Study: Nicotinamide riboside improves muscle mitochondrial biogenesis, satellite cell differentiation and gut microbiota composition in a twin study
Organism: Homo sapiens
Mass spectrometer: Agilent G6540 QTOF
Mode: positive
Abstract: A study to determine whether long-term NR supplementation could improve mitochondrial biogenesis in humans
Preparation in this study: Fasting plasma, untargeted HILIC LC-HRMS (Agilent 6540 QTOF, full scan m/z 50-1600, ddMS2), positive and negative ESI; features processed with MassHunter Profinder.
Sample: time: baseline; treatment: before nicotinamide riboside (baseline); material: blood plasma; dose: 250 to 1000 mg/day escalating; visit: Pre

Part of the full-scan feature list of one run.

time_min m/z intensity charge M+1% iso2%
0.09 645.500 4.8e2 - - -
0.10 210.160 5.4e2 - - -
0.10 438.339 4.4e2 - - -
0.10 392.342 4.0e2 - - -
0.11 340.284 4.0e2 - - -
0.12 172.097 5.5e2 - - -
0.12 251.156 5.0e2 - - -
0.13 171.148 5.5e2 - - -
0.14 257.221 8.9e2 - - -
0.14 169.134 6.2e2 - - -
0.14 356.077 6.2e2 - - -
0.14 453.345 5.3e2 - - -
0.15 150.076 4.2e2 - - -
0.15 223.179 4.2e2 - - -
0.15 155.114 3.9e2 - - -
0.16 364.306 5.3e2 - - -
0.17 144.138 4.8e2 - - -
0.18 272.230 6.8e2 - - -
0.18 408.332 5.7e2 - - -
0.18 300.203 5.7e2 - - -
0.18 294.254 4.1e2 - - -
0.19 337.141 6.9e2 - - -
0.19 153.102 5.8e2 - - -
0.20 182.135 5.8e2 - - -
0.20 406.203 5.1e2 - - -
0.21 243.135 8.1e2 - - -
0.21 171.150 7.0e2 - - -
0.21 312.161 5.3e2 - - -
0.21 349.297 4.4e2 - - -
0.21 200.165 4.2e2 - - -
0.21 394.318 4.1e2 - - -
0.21 211.169 3.9e2 - - -
0.22 462.323 4.3e2 - - -
0.22 153.138 4.2e2 - - -
0.22 272.256 4.1e2 - - -
0.23 123.055 4.6e2 - - -
0.23 127.085 4.5e2 - - -
0.23 59.060 4.3e2 - - -
0.24 334.306 6.4e2 - - -
0.24 210.161 6.1e2 - - -
0.24 429.337 5.8e2 - - -
0.24 178.124 4.5e2 - - -
0.24 133.083 4.2e2 - - -
0.25 138.102 8.4e2 - - -
0.25 538.539 7.9e2 - - -
0.25 378.329 7.1e2 - - -
0.25 382.378 5.7e2 - - -
0.25 256.174 4.9e2 - - -
0.25 514.422 4.7e2 - - -
0.25 169.086 4.5e2 - - -
0.25 202.180 4.3e2 - - -
0.25 453.347 4.1e2 - - -
0.25 166.122 3.9e2 - - -
0.26 214.178 6.3e2 - - -
0.26 498.403 4.9e2 - - -
0.26 152.119 4.7e2 - - -
0.26 553.455 3.8e2 - - -
0.28 212.174 6.1e2 - - -
0.28 174.125 5.2e2 - - -
0.28 131.082 5.0e2 - - -
0.29 245.194 5.3e2 - - -
0.29 472.368 4.5e2 - - -
0.29 197.128 4.3e2 - - -
0.29 115.087 4.3e2 - - -
0.30 111.055 7.2e2 - - -
0.30 156.137 6.9e2 - - -
0.30 257.220 6.9e2 - - -
0.30 224.129 6.4e2 - - -
0.30 346.132 4.9e2 - - -
0.30 252.205 4.5e2 - - -
0.30 297.244 4.2e2 - - -
0.30 79.989 4.1e2 - - -
0.31 283.176 5.8e2 - - -
0.31 542.431 5.2e2 - - -
0.31 226.122 4.4e2 - - -
0.32 156.112 7.2e2 - - -
0.32 168.122 6.8e2 - - -
0.32 396.352 5.4e2 - - -
0.32 334.310 5.2e2 - - -
0.32 394.317 4.9e2 - - -
0.32 746.562 4.6e2 - - -
0.32 382.374 4.5e2 - - -
0.32 703.530 4.4e2 - - -
0.32 224.176 4.0e2 - - -
0.33 227.172 1.5e3 - - -
0.33 107.070 6.0e2 - - -
0.33 251.184 5.5e2 - - -
0.33 100.112 4.5e2 - - -
0.34 181.169 5.5e2 - - -
0.34 196.146 4.8e2 - - -
0.34 198.185 4.0e2 - - -
0.35 256.264 6.3e2 - - -
0.35 453.351 5.9e2 - - -
0.35 199.178 4.9e2 - - -
0.35 472.375 4.9e2 - - -
0.35 372.271 4.6e2 - - -
0.35 137.071 3.9e2 - - -
0.36 209.162 6.4e2 - - -
0.36 240.199 4.2e2 - - -
0.36 155.118 4.2e2 - - -
0.36 629.501 4.0e2 - - -
0.37 214.181 6.2e2 - - -
0.37 337.145 5.8e2 - - -
0.37 128.107 4.1e2 - - -
0.37 244.264 4.0e2 - - -
0.38 300.201 7.8e2 - - -
0.38 89.059 5.5e2 - - -
0.38 112.039 5.2e2 - - -
0.38 336.275 4.6e2 - - -
0.38 547.398 4.3e2 - - -
0.39 152.116 5.6e2 - - -
0.40 257.223 6.0e2 - - -
0.40 364.306 4.1e2 - - -
0.42 543.446 2.5e3 - - -
0.42 631.474 2.0e3 - - -
0.42 501.396 2.0e3 - - -
0.42 529.426 1.8e3 - - -
0.42 645.491 7.1e2 - - -
0.44 588.444 1.5e3 - - -
0.45 896.298 2.7e3 - - -
0.45 480.258 2.6e3 - - -
0.45 427.357 2.2e3 - - -
0.45 754.401 1.6e3 - - -
0.46 149.023 2.6e3 - - -
0.46 613.429 2.6e3 - - -
0.46 621.512 2.5e3 - - -
0.46 267.174 2.5e3 - - -
0.46 342.192 2.3e3 - - -
0.46 409.371 2.1e3 - - -
0.46 597.445 1.9e3 - - -
0.46 602.330 1.6e3 - - -
0.46 1168.524 1.4e3 - - -
0.46 211.169 1.3e3 - - -
0.47 239.163 2.6e3 - - -
0.47 251.201 2.5e3 - - -
0.47 541.296 2.1e3 - - -
0.47 391.344 2.0e3 - - -
0.47 223.170 1.9e3 - - -
0.47 600.318 1.8e3 - - -
0.47 511.401 1.5e3 - - -
0.47 408.331 1.4e3 - - -
0.47 542.287 1.3e3 - - -
0.48 417.336 2.5e3 - - -
0.48 350.320 2.2e3 - - -
0.48 628.501 2.2e3 - - -
0.48 617.260 1.8e3 - - -
0.48 489.355 1.8e3 - - -
0.48 378.324 1.1e3 - - -
0.49 117.092 2.6e3 - - -
0.49 644.494 2.2e3 - - -
0.49 150.127 2.1e3 - - -
0.49 752.375 2.0e3 - - -
0.49 59.049 1.3e3 - - -
0.50 311.223 2.7e3 - - -
0.50 485.330 2.3e3 - - -
0.50 378.210 1.8e3 - - -
0.50 276.197 1.6e3 - - -
0.50 764.404 1.5e3 - - -
0.50 506.262 1.4e3 - - -
0.51 638.335 2.0e3 - - -
0.51 882.434 1.7e3 - - -
0.51 810.410 1.5e3 - - -
0.51 428.337 1.2e3 - - -
0.52 347.222 2.6e3 - - -
0.52 350.326 2.6e3 - - -
0.52 268.174 2.5e3 - - -
0.52 206.191 1.9e3 - - -
0.52 227.173 1.9e3 - - -
0.52 566.284 1.9e3 - - -
0.52 940.473 1.9e3 - - -
0.52 105.953 1.8e3 - - -
0.52 710.359 1.6e3 - - -
0.52 494.260 1.2e3 - - -
0.53 561.290 2.5e3 - - -
0.53 135.117 2.2e3 - - -
0.53 530.282 2.0e3 - - -
0.53 754.382 1.9e3 - - -
0.53 838.410 1.8e3 - - -
0.53 768.398 1.7e3 1 56 -
0.53 631.297 1.4e3 - - -
0.53 1070.538 1.4e3 - - -
0.53 766.385 1.2e3 - - -
0.53 213.145 8.2e2 - - -
0.54 898.462 2.6e3 1 43 -
0.54 884.445 2.1e3 - - -
0.54 840.422 1.8e3 1 50 -
0.54 347.125 1.7e3 - - -
0.54 896.449 1.7e3 - - -
0.54 559.275 1.7e3 - - -
0.54 148.112 1.6e3 - - -
0.54 968.474 1.5e3 - - -
0.54 1200.598 1.5e3 - - -
0.54 1012.498 1.4e3 1 57 -
0.54 826.410 1.3e3 - - -
0.54 883.438 1.3e3 - - -
0.54 1098.535 1.0e3 - - -
0.54 824.403 1.0e3 - - -
0.54 689.340 9.9e2 - - -
0.54 760.393 9.1e2 - - -
0.54 381.339 8.9e2 - - -
0.55 926.460 2.5e3 1 50 31
0.55 487.341 2.3e3 - - -
0.55 1028.525 2.1e3 1 76 -
0.55 631.237 1.9e3 - - -
0.55 1014.509 1.9e3 - - -
0.55 970.483 1.6e3 - - -
0.55 477.233 1.3e3 - - -
0.55 724.370 1.3e3 - - -
0.55 243.288 1.0e3 - - -
0.55 199.130 9.9e2 - - -
0.55 565.567 9.3e2 - - -
0.55 954.472 9.0e2 - - -
0.55 1228.599 8.8e2 - - -
0.55 863.431 8.6e2 - - -
0.55 262.254 7.9e2 - - -
0.55 1027.514 7.4e2 - - -
0.55 1272.623 7.0e2 - - -
0.56 712.340 2.3e3 - - -
0.56 1158.588 1.8e3 1 61 -
0.56 677.303 1.7e3 - - -
0.56 633.255 1.6e3 - - -
0.56 854.432 1.5e3 - - -
0.56 1056.525 1.4e3 1 57 43
0.56 239.081 1.3e3 - - -
0.56 1144.571 1.2e3 - - -
0.56 955.474 1.1e3 1 81 -
0.56 378.326 1.1e3 - - -
0.56 1100.548 1.1e3 - - -
0.56 285.298 1.0e3 - - -
0.56 784.395 8.9e2 - - -
0.56 351.330 7.4e2 - - -
0.56 1042.520 7.2e2 - - -
0.57 251.139 2.0e3 - - -
0.57 226.159 1.8e3 - - -
0.57 1288.649 1.4e3 - - -
0.57 453.398 1.3e3 - - -
0.57 571.460 1.1e3 - - -
0.57 984.493 1.0e3 - - -
0.57 316.321 8.6e2 - - -
0.57 868.429 8.5e2 - - -
0.58 202.086 2.3e3 - - -
0.58 180.103 1.5e3 - - -
0.58 123.099 1.5e3 - - -
0.58 239.145 1.1e3 - - -
0.58 225.123 1.1e3 - - -
0.58 1086.537 7.2e2 - - -
0.58 1157.575 6.7e2 - - -
0.59 237.124 2.2e3 - - -
0.59 532.295 1.5e3 - - -
0.59 162.128 1.2e3 - - -
0.59 242.176 1.1e3 - - -
0.59 195.186 9.5e2 - - -
0.59 1116.573 8.8e2 - - -
0.59 172.134 8.1e2 - - -
0.60 503.314 1.3e3 - - -
0.60 998.495 9.2e2 - - -
0.60 934.469 7.5e2 - - -
0.60 1114.550 7.3e2 - - -
0.60 862.437 7.3e2 - - -
0.60 155.117 7.3e2 - - -
0.60 1418.708 5.7e2 - - -
0.61 617.259 1.4e3 - - -
0.61 451.425 1.3e3 - - -
0.61 442.228 1.3e3 - - -
0.61 999.502 1.1e3 2 84 -
0.61 129.102 9.4e2 - - -
0.61 200.202 8.3e2 - - -
0.61 710.206 8.1e2 - - -
0.61 997.488 6.6e2 - - -
0.61 231.114 5.6e2 - - -
0.61 1044.521 5.6e2 - - -
0.62 140.107 2.1e3 - - -
0.62 226.178 1.8e3 - - -
0.62 182.191 1.7e3 - - -
0.62 312.325 1.4e3 - - -
0.62 324.134 1.3e3 - - -
0.62 182.153 7.6e2 - - -
0.62 157.134 6.1e2 - - -
0.62 109.076 6.1e2 - - -
0.63 687.226 2.3e3 - - -
0.63 103.955 2.2e3 - - -
0.63 923.012 1.0e3 - - -
0.63 152.071 9.9e2 - - -
0.63 203.063 9.6e2 - - -
0.63 282.279 8.8e2 - - -
0.63 242.222 8.0e2 - - -
0.63 672.529 6.9e2 - - -
0.63 826.406 6.7e2 - - -
0.63 841.427 6.6e2 - - -
0.63 934.974 6.0e2 - - -
0.64 591.316 2.5e3 - - -
0.64 151.096 2.3e3 - - -
0.64 703.202 1.6e3 - - -
0.64 537.535 1.3e3 - - -
0.64 142.086 1.3e3 - - -
0.64 369.347 1.2e3 - - -
0.64 105.954 1.1e3 - - -
0.64 391.285 9.4e2 - - -
0.64 1064.535 7.4e2 2 74 -
0.64 1216.604 6.9e2 - - -
0.64 615.480 6.8e2 - - -
0.64 123.116 6.8e2 - - -
0.64 992.488 5.4e2 - - -
0.65 169.098 1.8e3 - - -
0.65 192.105 1.5e3 - - -
0.65 971.488 9.9e2 1 70 -
0.65 1130.566 7.1e2 - - -
0.66 601.472 4.9e2 - - -
0.69 472.341 2.3e3 - - -
0.69 166.063 1.2e3 - - -
0.69 738.542 1.0e3 - - -
0.70 446.325 1.8e3 - - -
0.70 448.341 9.2e2 - - -
0.70 714.542 7.3e2 - - -
0.70 1499.112 7.1e2 - - -
0.70 496.339 6.9e2 - - -
0.71 123.055 2.2e3 - - -
0.71 690.540 2.0e3 - - -
0.71 1486.094 1.7e3 - - -
0.71 432.281 1.1e3 - - -
0.72 382.296 2.6e3 - - -
0.72 418.295 1.1e3 - - -
0.72 649.252 1.1e3 - - -
0.72 133.086 8.1e2 - - -
0.72 1585.141 7.2e2 - - -
0.72 89.060 6.6e2 - - -
0.72 1125.846 5.4e2 - - -
0.73 1317.821 2.5e3 - - -
0.73 826.597 1.9e3 - - -
0.73 384.308 1.7e3 - - -
0.73 1418.865 1.5e3 - - -
0.73 1482.090 1.1e3 1 109 103
0.73 846.631 7.5e2 - - -
0.74 142.159 2.1e3 - - -
0.74 802.598 2.1e3 1 65 -
0.74 172.134 1.9e3 - - -
0.74 390.264 1.5e3 - - -
0.74 599.391 1.1e3 - - -
0.74 300.200 8.3e2 - - -
0.74 584.469 6.8e2 - - -
0.74 195.089 5.8e2 - - -
0.75 414.334 2.2e3 - - -
0.75 1524.109 1.9e3 - - -
0.75 1522.094 1.8e3 - - -
0.75 285.207 1.6e3 - - -
0.75 354.265 1.4e3 - - -
0.75 181.133 9.6e2 - - -
0.75 385.308 8.9e2 - - -
0.75 148.112 7.4e2 - - -
0.76 412.307 1.7e3 - - -
0.76 700.527 1.6e3 - - -
0.76 283.190 1.6e3 - - -
0.76 816.593 1.5e3 - - -
0.76 702.538 9.8e2 - - -
0.76 1498.084 6.4e2 1 67 -
0.77 738.511 2.3e3 - - -
0.77 352.247 1.2e3 - - -
0.77 384.349 1.1e3 - - -
0.77 848.632 1.0e3 1 61 -
0.77 150.128 8.5e2 - - -
0.77 237.233 7.0e2 - - -
0.78 386.037 2.5e3 - - -
0.78 125.107 2.5e3 - - -
0.78 372.021 1.8e3 - - -
0.78 664.457 1.6e3 - - -
0.78 395.355 1.2e3 - - -
0.78 213.099 9.5e2 - - -
0.78 818.513 7.1e2 1 76 -
0.78 821.526 6.6e2 - - -
0.78 825.559 4.8e2 - - -
0.79 496.267 1.5e3 - - -
0.79 844.526 1.1e3 - - -
0.79 312.325 1.0e3 - - -
0.79 363.312 7.1e2 - - -
0.79 717.536 7.1e2 - - -
0.79 533.442 6.9e2 - - -
0.79 753.542 6.5e2 - - -
0.79 570.304 5.2e2 - - -
0.79 498.413 4.6e2 - - -
0.80 364.248 1.5e3 - - -
0.80 354.260 6.1e2 - - -
0.80 795.365 6.1e2 - - -
0.80 848.644 5.5e2 - - -
0.80 168.065 5.4e2 - - -
0.81 664.460 1.2e3 - - -
0.81 1392.834 4.9e2 - - -
0.82 512.415 2.2e3 - - -
0.82 532.439 1.8e3 - - -
0.82 257.222 8.8e2 - - -
0.82 144.101 8.7e2 - - -
0.82 282.279 8.2e2 - - -
0.82 175.095 6.6e2 - - -
0.82 585.477 6.5e2 - - -
0.82 155.117 5.4e2 - - -
0.82 409.373 5.1e2 - - -
0.82 538.538 4.9e2 - - -
0.82 550.397 4.8e2 - - -
0.83 515.413 2.0e3 - - -
0.83 288.290 1.9e3 - - -
0.83 470.382 1.3e3 - - -
